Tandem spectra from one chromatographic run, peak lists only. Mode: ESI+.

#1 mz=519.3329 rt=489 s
large, 30-100%: [517.317	519.332]
medium, 5-30%: [135.080	136.114	149.096	199.115	203.145	221.154	251.142	259.184	261.178	299.203	501.328	516.333]

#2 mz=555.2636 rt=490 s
large, 30-100%: [555.264]
medium, 5-30%: [496.247	511.240]
small, 0-5%: [107.083	135.123	155.072	157.072	180.104	203.108	243.104	284.152	497.252	512.246	552.365]

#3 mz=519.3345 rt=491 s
large, 30-100%: [517.323	517.390	519.331]
medium, 5-30%: [95.087	119.085	133.104	147.080	171.119	177.131	180.105	189.059	307.225	431.257	501.320]

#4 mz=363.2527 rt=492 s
large, 30-100%: [363.252]
medium, 5-30%: [83.982	99.042	130.049	131.084	147.081	156.078	162.095	163.078	185.136	209.148	315.194	361.233	361.242]

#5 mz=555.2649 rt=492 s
large, 30-100%: [555.264]
medium, 5-30%: [95.055	145.105	151.075	155.068	167.112	190.062	207.114	469.263	496.251	511.236]
small, 0-5%: [350.655	481.375	553.323]

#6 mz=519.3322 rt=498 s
large, 30-100%: [517.322	517.385	519.334]
medium, 5-30%: [147.117	161.130	171.120	173.134	185.133	229.133	249.179	264.272	499.321	500.352	516.376]

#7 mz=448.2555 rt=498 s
large, 30-100%: [132.013	388.232	402.247]
medium, 5-30%: [116.069	117.072	119.086	129.071	131.086	143.087	145.102	146.029	192.033	342.230	448.252]

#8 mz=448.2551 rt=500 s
large, 30-100%: [132.012	151.076	388.235]
medium, 5-30%: [95.086	105.070	119.086	121.102	131.085	147.119	191.108	192.032	309.261	402.249	448.252]

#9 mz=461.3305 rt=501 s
large, 30-100%: [149.096	150.098	165.090	175.148	177.162	189.133	189.166	459.355]
medium, 5-30%: [91.054	123.118	136.117	147.114	161.135	357.276]

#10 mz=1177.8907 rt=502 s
large, 30-100%: [357.284	358.285]
medium, 5-30%: [339.270	375.292	376.295	785.600	786.602]
small, 0-5%: [340.273	359.287	393.302	767.586	787.604]

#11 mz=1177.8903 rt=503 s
large, 30-100%: [357.284	358.285	375.292]
medium, 5-30%: [339.270	359.288	376.295	785.599	786.601]
small, 0-5%: [340.273	357.901	393.302	767.586	787.605]

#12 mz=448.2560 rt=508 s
large, 30-100%: [132.012	388.233	402.250	448.254]
medium, 5-30%: [129.070	131.016	131.086	133.013	147.116	151.075	157.102	191.107	192.034	355.266]

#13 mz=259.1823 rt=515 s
large, 30-100%: [122.098	134.098	135.100	188.110	201.138	215.118	216.121	229.133	230.141	242.154	259.182]
medium, 5-30%: [129.070	199.135	243.153]

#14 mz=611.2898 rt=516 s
large, 30-100%: [611.291]
medium, 5-30%: [105.073	155.070	168.102	175.148	180.103	190.054	287.138	323.168	371.261	485.281	573.380	609.360	609.393]

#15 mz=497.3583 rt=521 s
large, 30-100%: [119.087	130.087	133.100	161.132	163.108	165.090	177.130	179.070	180.075	187.148	203.179	284.296	348.323	497.360]

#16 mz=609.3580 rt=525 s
large, 30-100%: [484.273	485.272]
medium, 5-30%: [151.075	301.143	305.174	328.159	486.277	609.356]
small, 0-5%: [155.079	177.094	181.103	189.090	242.117	365.195]

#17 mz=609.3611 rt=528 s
large, 30-100%: [301.156	484.271	609.360]
medium, 5-30%: [126.091	151.075	165.095	180.103	238.118	299.136	302.159	335.159	485.270	607.372	607.406]

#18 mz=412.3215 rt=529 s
large, 30-100%: [119.085	121.100	320.261	357.285	412.320]
medium, 5-30%: [133.103	135.119	145.097	159.115	161.135	177.166	223.174	247.172	358.279]

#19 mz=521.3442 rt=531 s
large, 30-100%: [261.147	281.172	519.325	521.344]
medium, 5-30%: [95.087	117.068	133.100	147.118	149.131	189.054	209.102	263.166	265.171	441.298]

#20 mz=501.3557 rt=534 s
large, 30-100%: [501.356]
medium, 5-30%: [105.074	131.082	133.098	163.146	187.147	189.167	337.279	499.334	499.373]
small, 0-5%: [107.087	163.074	207.097	485.323]

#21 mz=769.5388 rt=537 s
large, 30-100%: [590.423	591.425	608.433]
medium, 5-30%: [155.073	165.090	166.091	168.105	328.160	375.252	379.284	423.327	609.436	626.444	715.507]

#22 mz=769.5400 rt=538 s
large, 30-100%: [590.421	591.426	608.429]
medium, 5-30%: [165.090	180.099	328.154	375.251	377.262	441.341	609.439	624.436	626.439	715.507	716.506]

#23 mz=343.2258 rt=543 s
large, 30-100%: [343.223]
medium, 5-30%: [93.073	95.086	107.087	109.099	121.098	122.106	123.119	133.102	171.103	204.096	229.138	249.219	313.148]

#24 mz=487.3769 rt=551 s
large, 30-100%: [487.375]
medium, 5-30%: [119.085	133.100	145.100	157.094	171.118	173.129	189.074	199.148	249.146	271.164	485.337]
small, 0-5%: [107.087	149.095]

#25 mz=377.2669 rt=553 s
large, 30-100%: [377.269]
medium, 5-30%: [105.068	136.122	145.126	147.115	159.113	225.084	269.126	278.251	293.133	317.251	328.150	359.244	375.254]

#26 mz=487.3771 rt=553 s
large, 30-100%: [487.377]
medium, 5-30%: [116.074	119.085	125.094	147.116	149.093	159.114	163.151	165.088	175.145	213.165	266.199	282.137	485.331]

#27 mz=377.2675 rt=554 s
large, 30-100%: [375.256	377.265]
medium, 5-30%: [116.076	133.098	135.115	149.135	155.072	205.116	213.165	249.178	278.252	312.153	315.232	317.243]

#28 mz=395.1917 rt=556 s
large, 30-100%: [155.070]
medium, 5-30%: [99.043	119.087	127.075	133.063	133.100	137.060	150.093	156.077	171.033	272.133	293.218	357.282	379.310]

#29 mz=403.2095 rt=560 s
large, 30-100%: [137.060	163.074	403.211]
medium, 5-30%: [105.069	135.115	138.068	147.114	149.096	185.140	191.111	192.110	229.151	309.258	343.184]

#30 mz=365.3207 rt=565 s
large, 30-100%: [129.069	169.101	170.110	171.116	183.116	184.123	196.124	197.130	210.140	211.148	223.148	252.189	283.243	309.257]

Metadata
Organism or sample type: Homo sapiens
MS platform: maXis
Study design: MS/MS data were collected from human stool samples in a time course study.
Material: stool
Method: maXis instrument, MS/MS
Dataset: Human Stool Study from Human Stool
